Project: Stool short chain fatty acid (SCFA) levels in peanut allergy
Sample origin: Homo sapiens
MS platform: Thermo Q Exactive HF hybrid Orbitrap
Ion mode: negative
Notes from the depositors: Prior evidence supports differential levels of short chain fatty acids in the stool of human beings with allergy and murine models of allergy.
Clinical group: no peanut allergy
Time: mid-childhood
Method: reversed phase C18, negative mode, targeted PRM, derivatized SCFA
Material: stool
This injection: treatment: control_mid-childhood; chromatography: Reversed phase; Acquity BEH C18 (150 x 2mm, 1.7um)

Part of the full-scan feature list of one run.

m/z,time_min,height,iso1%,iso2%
219.923,5.17,1.4e4,-,-
365.004,5.17,1.2e4,-,-
397.973,5.17,1.1e4,-,-
323.035,5.17,1.0e4,-,-
236.759,5.17,9.9e3,-,-
360.978,5.17,9.1e3,-,-
291.875,5.17,7.7e3,-,-
396.955,5.17,6.4e3,-,-
249.020,5.17,6.3e3,-,-
237.908,5.17,6.0e3,-,-
354.976,5.17,5.3e3,-,-
383.029,5.17,5.2e3,-,-
174.929,5.17,5.2e3,-,-
362.976,5.17,8.6e3,-,-
389.941,5.17,8.3e3,-,-
348.057,5.17,7.6e3,-,-
377.060,5.17,6.8e3,-,-
222.899,5.17,6.7e3,-,-
202.918,5.17,6.3e3,-,-
257.006,5.17,6.3e3,-,-
363.965,5.17,6.2e3,-,-
295.205,5.17,6.1e3,-,-
254.990,5.17,5.8e3,-,-
369.999,5.17,5.6e3,-,-
307.917,5.18,7.6e3,-,-
185.027,5.18,7.2e3,-,-
221.950,5.18,7.0e3,-,-
235.004,5.18,6.4e3,-,-
319.810,5.18,6.2e3,-,-
235.862,5.18,2.1e4,-,-
387.944,5.18,1.3e4,-,-
377.072,5.18,1.1e4,-,-
273.924,5.18,7.6e3,-,-
245.161,5.18,5.8e3,-,-
256.955,5.18,6.3e3,-,-
317.831,5.18,6.0e3,-,-
160.915,5.18,5.9e3,-,-
288.937,5.19,8.2e3,-,-
221.921,5.19,7.1e3,-,-
206.843,5.19,5.8e3,-,-
258.888,5.19,5.5e3,-,-
210.940,5.19,5.5e3,-,-
167.020,5.19,5.4e3,-,-
272.035,5.19,1.1e4,-,-
187.894,5.19,8.6e3,-,-
199.936,5.19,6.0e3,-,-
150.934,5.19,5.8e3,-,-
216.919,5.19,5.6e3,-,-
194.937,5.19,5.1e3,-,-
223.918,5.20,7.0e3,-,-
197.043,5.20,6.5e3,-,-
233.856,5.20,5.7e3,-,-
186.914,5.20,6.7e3,-,-
217.854,5.20,6.5e3,-,-
168.980,5.20,6.1e3,-,-
185.081,5.20,5.5e3,-,-
240.871,5.20,5.3e3,-,-
429.860,5.20,5.2e3,-,-
207.984,5.21,1.0e4,-,-
174.828,5.21,5.9e3,-,-
316.849,5.21,5.9e3,-,-
174.929,5.21,5.3e3,-,-
200.933,5.21,5.1e3,-,-
175.924,5.22,5.6e3,-,-
290.854,5.22,5.2e3,-,-
231.871,5.22,5.7e3,-,-
165.055,5.22,5.6e3,-,-
262.893,5.22,6.9e3,-,-
327.860,5.22,6.7e3,-,-
235.861,5.23,2.0e4,-,-
174.828,5.23,5.8e3,-,-
195.927,5.23,5.3e3,-,-
187.097,5.23,5.3e3,-,-
253.904,5.23,5.2e3,-,-
234.934,5.23,1.3e4,-,-
236.887,5.23,6.7e3,-,-
199.047,5.23,5.8e3,-,-
334.998,5.23,5.4e3,-,-
370.887,5.24,5.8e3,-,-
235.990,5.24,2.0e4,-,-
191.931,5.24,6.0e3,-,-
294.986,5.24,5.8e3,-,-
252.996,5.24,5.3e3,-,-
378.779,5.24,5.3e3,-,-
174.997,5.25,7.4e3,-,-
360.106,5.25,2.4e4,-,-
266.851,5.25,5.8e3,-,-
331.023,5.26,5.3e3,-,-
207.008,5.27,5.3e3,-,-
194.906,5.27,8.3e3,-,-
240.871,5.27,6.3e3,-,-
179.862,5.27,5.4e3,-,-
264.860,5.28,6.8e3,-,-
283.930,5.28,6.2e3,-,-
220.950,5.28,5.8e3,-,-
167.056,5.28,5.8e3,-,-
319.888,5.28,6.0e3,-,-
160.982,5.28,5.3e3,-,-
355.894,5.29,5.4e3,-,-
185.027,5.29,7.3e3,-,-
222.899,5.29,7.0e3,-,-
191.930,5.29,6.7e3,-,-
252.996,5.29,6.6e3,-,-
298.941,5.29,5.3e3,-,-
181.947,5.30,5.9e3,-,-
174.828,5.30,5.6e3,-,-
175.825,5.30,5.2e3,-,-
225.062,5.30,8.9e3,-,-
166.926,5.30,5.7e3,-,-
247.885,5.30,5.6e3,-,-
420.274,5.31,1.7e4,-,-
235.991,5.32,2.1e4,-,-
207.984,5.32,1.0e4,-,-
174.997,5.32,7.8e3,-,-
191.931,5.32,6.2e3,-,-
252.884,5.32,6.1e3,-,-
186.914,5.32,6.0e3,-,-
348.168,5.33,8.3e3,-,-
168.980,5.33,7.4e3,-,-
353.856,5.33,6.2e3,-,-
249.019,5.33,5.2e3,-,-
165.055,5.33,8.1e3,-,-
175.887,5.33,6.2e3,-,-
392.847,5.33,5.4e3,-,-
166.894,5.34,6.1e3,-,-
410.813,5.35,6.5e3,-,-
185.081,5.35,6.1e3,-,-
237.035,5.35,5.9e3,-,-
233.856,5.35,5.3e3,-,-
268.114,5.36,2.3e4,-,-
207.984,5.36,9.3e3,-,-
252.997,5.36,5.5e3,-,-
235.990,5.36,2.0e4,-,-
265.095,5.36,1.6e4,-,-
357.858,5.36,5.6e3,-,-
203.879,5.36,5.4e3,-,-
174.997,5.37,7.3e3,-,-
263.104,5.37,6.3e3,-,-
174.828,5.37,6.2e3,-,-
238.083,5.37,5.7e3,-,-
227.129,5.37,5.2e3,-,-
179.902,5.37,6.0e3,-,-
249.964,5.38,8.5e3,-,-
264.910,5.38,5.7e3,-,-
259.883,5.38,6.3e3,-,-
211.003,5.38,5.2e3,-,-
290.054,5.39,2.0e4,-,-
235.862,5.39,1.9e4,-,-
273.885,5.39,5.4e3,-,-
298.941,5.39,6.0e3,-,-
211.992,5.40,7.0e3,-,-
179.862,5.40,5.6e3,-,-
237.908,5.40,5.3e3,-,-
168.002,5.40,5.2e3,-,-
317.831,5.41,6.3e3,-,-
231.871,5.41,5.5e3,-,-
202.918,5.41,5.5e3,-,-
200.933,5.41,5.3e3,-,-
261.880,5.41,5.2e3,-,-
174.828,5.41,5.5e3,-,-
359.853,5.41,5.3e3,-,-
223.047,5.42,8.4e3,-,-
368.890,5.42,7.6e3,-,-
311.875,5.42,7.1e3,-,-
235.990,5.42,2.0e4,-,-
252.997,5.42,6.3e3,-,-
195.924,5.43,6.7e3,-,-
222.916,5.43,5.6e3,-,-
200.919,5.43,7.4e3,-,-
237.036,5.43,6.1e3,-,-
220.950,5.43,5.3e3,-,-
287.089,5.43,5.2e3,-,-
353.857,5.44,6.3e3,-,-
328.062,5.44,1.5e4,-,-
379.822,5.44,6.7e3,-,-
323.901,5.45,6.9e3,-,-
231.854,5.45,6.5e3,-,-
179.035,5.45,6.5e3,-,-
175.924,5.45,6.0e3,-,-
197.043,5.45,5.8e3,-,-
378.779,5.45,5.6e3,-,-
222.906,5.45,5.5e3,-,-
207.012,5.45,9.2e3,-,-
247.885,5.46,6.3e3,-,-
411.856,5.46,5.7e3,-,-
354.897,5.46,5.5e3,-,-
240.871,5.46,5.3e3,-,-
368.991,5.46,1.1e4,-,-
154.014,5.46,6.5e3,-,-
182.977,5.46,6.4e3,-,-
163.039,5.46,5.8e3,-,-
160.915,5.46,5.6e3,-,-
308.998,5.46,5.2e3,-,-
322.957,5.47,1.4e4,-,-
342.004,5.47,6.8e3,-,-
338.061,5.47,6.1e3,-,-
320.959,5.47,2.1e4,-,-
262.042,5.47,1.9e4,-,-
207.984,5.47,9.5e3,-,-
287.913,5.47,8.2e3,-,-
332.933,5.47,6.8e3,-,-
191.931,5.47,5.5e3,-,-
225.065,5.48,1.1e4,-,-
174.997,5.48,7.8e3,-,-
228.964,5.48,8.3e3,-,-
180.083,5.48,7.0e3,-,-
150.934,5.48,6.2e3,-,-
345.865,5.48,5.6e3,-,-
394.939,5.48,5.4e3,-,-
160.982,5.48,5.3e3,-,-
171.027,5.48,5.1e3,-,-
359.872,5.49,5.7e3,-,-
240.903,5.49,5.4e3,-,-
202.997,5.49,5.3e3,-,-
263.856,5.49,7.9e3,-,-
168.905,5.49,5.8e3,-,-
319.888,5.49,5.1e3,-,-
235.861,5.49,2.0e4,-,-
360.106,5.49,9.4e3,-,-
369.906,5.49,5.7e3,-,-
333.939,5.49,5.4e3,-,-
166.926,5.50,9.3e3,-,-
256.955,5.50,6.1e3,-,-
331.023,5.51,6.7e3,-,-
244.041,5.51,6.2e3,-,-
297.901,5.51,5.4e3,-,-
173.081,5.52,2.6e4,-,-
235.991,5.52,2.0e4,-,-
207.984,5.52,9.8e3,-,-
306.904,5.52,8.3e3,-,-
290.854,5.52,6.0e3,-,-
167.056,5.52,5.3e3,-,-
278.930,5.52,2.6e4,-,-
174.997,5.52,7.1e3,-,-
277.937,5.52,6.3e3,-,-
355.894,5.52,5.7e3,-,-
308.999,5.52,5.7e3,-,-
248.029,5.53,1.5e4,-,-
167.020,5.53,6.7e3,-,-
318.875,5.53,5.5e3,-,-
181.038,5.54,1.4e4,-,-
304.907,5.54,9.3e3,-,-
178.025,5.54,7.5e3,-,-
266.924,5.54,6.4e3,-,-
280.928,5.54,6.8e3,-,-
173.996,5.55,5.7e3,-,-
253.827,5.55,6.8e3,-,-
182.896,5.55,6.4e3,-,-
191.930,5.55,5.7e3,-,-
187.097,5.55,5.5e3,-,-
294.035,5.56,7.2e3,-,-
204.937,5.56,6.4e3,-,-
258.819,5.56,6.3e3,-,-
256.955,5.56,5.3e3,-,-
182.977,5.56,6.5e3,-,-
345.865,5.56,6.3e3,-,-
202.918,5.56,6.2e3,-,-
359.853,5.56,5.4e3,-,-
266.851,5.56,5.4e3,-,-
334.975,5.56,8.6e3,-,-
227.913,5.56,6.3e3,-,-
256.822,5.56,6.3e3,-,-
222.899,5.56,6.0e3,-,-
306.071,5.57,9.7e3,-,-
180.084,5.57,9.6e3,-,-
207.984,5.57,9.3e3,-,-
239.129,5.57,5.3e3,-,-
235.962,5.57,5.2e3,-,-
235.991,5.57,2.1e4,-,-
301.079,5.57,1.9e4,-,-
314.100,5.57,9.2e3,-,-
169.050,5.57,7.4e3,-,-
336.972,5.57,6.8e3,-,-
172.831,5.57,6.4e3,-,-
249.019,5.57,6.2e3,-,-
379.822,5.57,5.6e3,-,-
175.941,5.57,5.5e3,-,-
274.061,5.58,1.9e4,-,-
346.124,5.58,1.0e4,-,-
276.057,5.58,6.2e3,-,-
319.810,5.58,5.7e3,-,-
214.049,5.58,5.8e3,-,-
160.982,5.58,5.7e3,-,-
206.843,5.58,5.6e3,-,-
411.855,5.58,5.2e3,-,-
360.106,5.59,7.7e3,-,-
231.871,5.59,5.6e3,-,-
235.863,5.60,1.8e4,-,-
235.992,5.60,1.7e4,-,-
165.055,5.60,6.3e3,-,-
281.026,5.60,5.5e3,-,-
272.921,5.60,7.3e3,-,-
319.888,5.61,5.3e3,-,-
223.848,5.61,5.2e3,-,-
291.008,5.61,7.3e3,-,-
211.003,5.61,6.8e3,-,-
166.926,5.61,6.6e3,-,-
175.924,5.62,6.2e3,-,-
218.934,5.62,5.3e3,-,-
375.143,5.62,8.8e3,-,-
308.917,5.62,7.7e3,-,-
195.925,5.62,5.2e3,-,-
329.137,5.62,8.6e3,-,-
320.904,5.63,7.0e3,-,-
333.939,5.63,6.3e3,-,-
218.854,5.63,6.1e3,-,-
186.914,5.63,5.7e3,-,-
283.930,5.63,5.3e3,-,-
268.094,5.64,1.5e4,-,-
273.924,5.64,7.2e3,-,-
210.983,5.64,5.8e3,-,-
235.863,5.65,1.7e4,-,-
191.931,5.65,5.7e3,-,-
271.022,5.65,5.9e3,-,-
181.937,5.65,5.9e3,-,-
359.853,5.65,5.3e3,-,-
207.984,5.66,9.6e3,-,-
299.016,5.66,8.5e3,-,-
235.004,5.66,6.4e3,-,-
256.955,5.66,5.5e3,-,-
216.919,5.66,5.3e3,-,-
174.997,5.66,8.0e3,-,-
318.875,5.66,6.5e3,-,-
349.013,5.66,5.8e3,-,-
179.035,5.67,5.8e3,-,-
420.861,5.67,5.8e3,-,-
222.916,5.67,5.6e3,-,-
167.020,5.67,5.4e3,-,-
155.873,5.67,1.2e4,-,-
157.086,5.67,6.6e3,-,-
319.888,5.67,6.3e3,-,-
182.896,5.67,6.0e3,-,-
235.861,5.68,2.0e4,-,-
219.009,5.68,9.4e3,-,-
227.967,5.68,8.7e3,-,-
287.913,5.68,7.2e3,-,-
159.886,5.68,6.5e3,-,-
345.865,5.68,5.7e3,-,-
185.006,5.68,9.8e3,-,-
359.872,5.68,6.8e3,-,-
270.126,5.68,6.6e3,-,-
289.012,5.68,6.6e3,-,-
220.950,5.68,6.5e3,-,-
228.903,5.69,8.1e3,-,-
161.045,5.70,1.1e4,-,-
239.015,5.70,1.1e4,-,-
226.998,5.70,6.1e3,-,-
159.981,5.70,1.1e4,-,-
222.984,5.70,8.8e3,-,-
228.909,5.71,2.2e4,-,-
257.006,5.71,1.1e4,-,-
288.973,5.72,2.1e4,-,-
371.984,5.72,1.3e4,-,-
399.958,5.72,1.5e4,-,-
333.967,5.72,1.5e4,-,-
168.906,5.72,1.0e4,-,-
300.997,5.73,1.9e4,-,-
305.004,5.73,1.5e4,-,-
198.922,5.73,1.4e4,-,-
237.054,5.73,1.3e4,-,-
162.998,5.73,1.1e4,-,-
269.006,5.73,1.0e4,-,-
433.872,5.73,8.6e3,-,-
294.943,5.73,2.2e4,-,-
291.956,5.73,1.9e4,-,-
261.069,5.73,1.7e4,-,-
191.020,5.73,1.7e4,-,-
297.001,5.73,1.6e4,-,-
325.099,5.73,1.4e4,-,-
452.068,5.74,2.0e4,-,-
190.947,5.74,1.8e4,-,-
163.941,5.74,1.8e4,-,-
343.002,5.74,1.7e4,-,-
374.907,5.74,1.2e4,-,-
235.113,5.74,1.1e4,-,-
281.109,5.74,2.6e4,-,-
236.047,5.74,2.1e4,-,-
176.046,5.74,2.0e4,-,-
231.031,5.74,1.9e4,-,-
477.974,5.74,1.7e4,-,-
273.093,5.74,1.5e4,-,-
174.996,5.74,1.0e4,-,-
150.019,5.74,2.1e4,-,-
296.968,5.74,2.0e4,-,-
234.043,5.74,1.7e4,-,-
426.103,5.74,1.6e4,-,-
309.857,5.74,1.5e4,-,-
410.990,5.74,1.5e4,-,-
362.942,5.74,1.4e4,-,-
197.812,5.74,1.4e4,-,-
279.000,5.74,1.2e4,-,-
171.946,5.74,1.2e4,-,-
307.002,5.74,9.4e3,-,-
153.063,5.75,2.6e4,-,-
176.817,5.75,2.4e4,-,-
262.076,5.75,1.7e4,-,-
389.122,5.75,1.7e4,-,-
226.927,5.75,1.7e4,-,-
347.955,5.75,1.3e4,-,-
304.144,5.75,2.0e4,-,-
